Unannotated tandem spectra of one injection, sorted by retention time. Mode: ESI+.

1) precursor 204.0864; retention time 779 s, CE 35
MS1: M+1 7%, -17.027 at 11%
MAJOR | 113.921, 125.946, 143.947, 168.009, 185.966
MINOR | 83.866, 95.910, 127.015, 138.029, 144.912, 150.075, 155.978, 162.138, 187.042

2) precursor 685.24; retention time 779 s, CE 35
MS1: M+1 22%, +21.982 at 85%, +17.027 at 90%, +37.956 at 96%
MAJOR | 298.927, 320.320, 342.806, 437.015, 463.443, 505.556, 522.092, 569.352, 631.233, 636.459, 649.724, 666.392
MINOR | 324.691, 648.429

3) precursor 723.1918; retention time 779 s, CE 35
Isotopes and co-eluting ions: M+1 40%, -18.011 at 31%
MAJOR | 299.077, 560.616, 574.130, 618.687
MINOR | 264.795, 381.066, 441.014, 541.985, 559.231, 626.487, 668.558

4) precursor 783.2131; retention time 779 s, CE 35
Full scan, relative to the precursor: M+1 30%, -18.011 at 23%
MAJOR | 630.786, 736.859, 741.360, 765.234
MINOR | 619.278

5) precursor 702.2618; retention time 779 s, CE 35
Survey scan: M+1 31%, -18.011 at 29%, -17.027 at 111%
MAJOR | 474.382, 504.558, 530.660, 540.272, 557.566, 604.399, 611.836, 641.728, 644.333, 684.277
MINOR | 419.357, 521.031, 522.059, 642.479

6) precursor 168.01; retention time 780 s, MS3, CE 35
MAJOR | 110.006, 125.860, 137.936, 149.959
MINOR | 70.240, 81.018, 96.328, 98.033, 98.833, 107.791, 121.962, 123.878, 126.967, 139.695

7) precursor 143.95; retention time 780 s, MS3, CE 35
MAJOR | 125.986

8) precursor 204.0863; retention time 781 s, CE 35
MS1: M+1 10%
MAJOR | 113.899, 125.935, 143.910, 167.927, 186.072
MINOR | 83.959, 95.962, 126.895, 137.920, 144.958, 149.897, 155.976, 162.107, 174.076

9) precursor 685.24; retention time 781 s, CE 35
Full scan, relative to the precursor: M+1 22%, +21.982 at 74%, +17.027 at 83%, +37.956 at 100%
MAJOR | 342.902, 513.748, 648.510, 666.917
MINOR | 324.738, 333.140, 433.474, 463.300, 471.051, 486.902, 504.718, 522.911, 577.674, 649.477

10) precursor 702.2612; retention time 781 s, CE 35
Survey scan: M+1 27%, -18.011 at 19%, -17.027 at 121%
MAJOR | 360.157, 378.107, 522.263, 530.646, 540.012, 560.438, 604.274, 620.380, 684.190
MINOR | 347.380, 479.834, 531.313, 593.491, 612.116

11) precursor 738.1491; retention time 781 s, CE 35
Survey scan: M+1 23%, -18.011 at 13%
MAJOR | 395.953, 455.924, 486.214, 571.915, 576.527, 701.768, 720.004, 720.615
MINOR | 269.902, 366.963, 438.090, 438.954, 555.149, 557.847

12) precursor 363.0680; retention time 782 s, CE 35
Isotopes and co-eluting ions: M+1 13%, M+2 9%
MAJOR | 272.216, 281.144
MINOR | 191.079, 199.965, 218.216, 262.914, 273.164, 282.120, 326.328, 327.038, 343.913, 345.037, 353.289, 354.024

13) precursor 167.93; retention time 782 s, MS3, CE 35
MAJOR | 110.020, 125.894, 138.010, 150.028
MINOR | 84.868, 96.151, 96.795, 97.943, 109.000, 120.291, 121.994, 123.983, 127.025, 140.152

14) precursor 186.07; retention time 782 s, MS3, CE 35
MAJOR | 125.948, 156.052, 168.055
MINOR | 107.838, 110.042, 113.811, 126.988, 138.193, 140.021, 143.881

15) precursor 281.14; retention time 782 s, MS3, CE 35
MAJOR | 200.097, 272.235
MINOR | 79.195, 144.705, 155.045, 181.985, 191.033, 235.948, 236.610, 248.841, 251.190, 263.122

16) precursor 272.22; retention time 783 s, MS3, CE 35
MAJOR | 191.006, 254.381, 263.115
MINOR | 117.012, 160.857, 182.334, 200.681, 227.055, 233.132

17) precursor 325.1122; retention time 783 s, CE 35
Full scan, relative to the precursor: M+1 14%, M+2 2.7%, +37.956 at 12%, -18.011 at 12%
MAJOR | 268.151, 271.066, 288.897, 307.034
MINOR | 127.001, 144.915, 162.841, 216.900, 229.000, 240.991, 246.881, 253.039, 269.275, 288.255

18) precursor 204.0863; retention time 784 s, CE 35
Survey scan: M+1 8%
MAJOR | 113.915, 125.981, 137.893, 143.968, 168.002, 185.961
MINOR | 59.943, 95.948, 126.909, 144.971, 150.032, 156.040, 162.030, 186.981

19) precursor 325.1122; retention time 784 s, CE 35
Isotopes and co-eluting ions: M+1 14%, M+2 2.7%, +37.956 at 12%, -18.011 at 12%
MAJOR | 268.201, 269.185, 270.275, 289.916, 308.164
MINOR | 121.093, 126.943, 144.944, 229.108, 231.152, 242.024, 258.084, 277.760, 298.248

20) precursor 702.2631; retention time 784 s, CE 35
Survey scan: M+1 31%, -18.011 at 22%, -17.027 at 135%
MAJOR | 201.975, 360.200, 438.089, 465.864, 502.657, 504.074, 522.190, 540.037, 596.197, 604.497, 612.162, 654.333, 684.102, 690.809

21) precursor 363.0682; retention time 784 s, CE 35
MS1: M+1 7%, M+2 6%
MAJOR | 272.150, 273.129, 281.261
MINOR | 263.005, 282.125, 287.132, 296.080, 303.148, 327.023, 338.740, 344.292, 345.202, 353.187, 353.853

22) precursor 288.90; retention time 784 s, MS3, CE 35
MAJOR | 228.921, 252.994, 271.070
MINOR | 117.109, 126.972, 145.023, 147.077, 154.946, 165.238, 172.854, 201.108, 202.862, 225.004, 242.797

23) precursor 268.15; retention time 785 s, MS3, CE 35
MAJOR | 212.188
MINOR | 252.161

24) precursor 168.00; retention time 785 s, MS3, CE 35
MAJOR | 109.976, 125.994, 150.024
MINOR | 54.934, 80.857, 81.903, 96.126, 97.102, 107.871, 111.863, 122.034, 126.979, 137.835, 139.873

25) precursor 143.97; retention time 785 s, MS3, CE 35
MAJOR | 126.008
MINOR | 83.857, 98.077

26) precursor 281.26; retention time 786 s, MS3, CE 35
MAJOR | 190.962, 200.129, 272.006, 272.691
MINOR | 144.971, 188.746, 191.606, 230.736, 236.522, 242.006, 243.217, 249.161, 251.587, 263.342

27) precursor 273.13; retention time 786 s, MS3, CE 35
MAJOR | 192.028, 263.983
MINOR | 143.563, 145.004, 183.028, 190.902, 200.158, 219.169, 234.155, 242.633, 254.818, 262.933

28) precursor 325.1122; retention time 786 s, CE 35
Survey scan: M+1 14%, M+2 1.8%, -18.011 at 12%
MAJOR | 268.138, 271.061, 289.076, 307.022
MINOR | 126.925, 144.867, 162.905, 216.945, 229.003, 240.919, 246.866, 252.960, 258.866, 269.208

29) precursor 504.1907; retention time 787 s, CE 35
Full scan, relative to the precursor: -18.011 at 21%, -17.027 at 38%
MAJOR | 161.982
MINOR | 289.082, 306.880, 324.163, 325.060, 342.755, 364.924, 387.904, 433.387, 451.020, 460.463, 468.778, 485.431, 486.154

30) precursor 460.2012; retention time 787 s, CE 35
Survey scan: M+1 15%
MAJOR | 298.026, 324.896, 343.093, 370.054
MINOR | 162.855, 280.184, 288.708, 297.342, 306.701, 330.211, 342.034, 406.468, 442.066, 450.291

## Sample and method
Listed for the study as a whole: food metagenome, blank sample
Acquired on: LTQ-FT (Thermo Fisher Scientific)
Sample: food: Lactic acid bacteria beverages; organism: food metagenome
Dataset: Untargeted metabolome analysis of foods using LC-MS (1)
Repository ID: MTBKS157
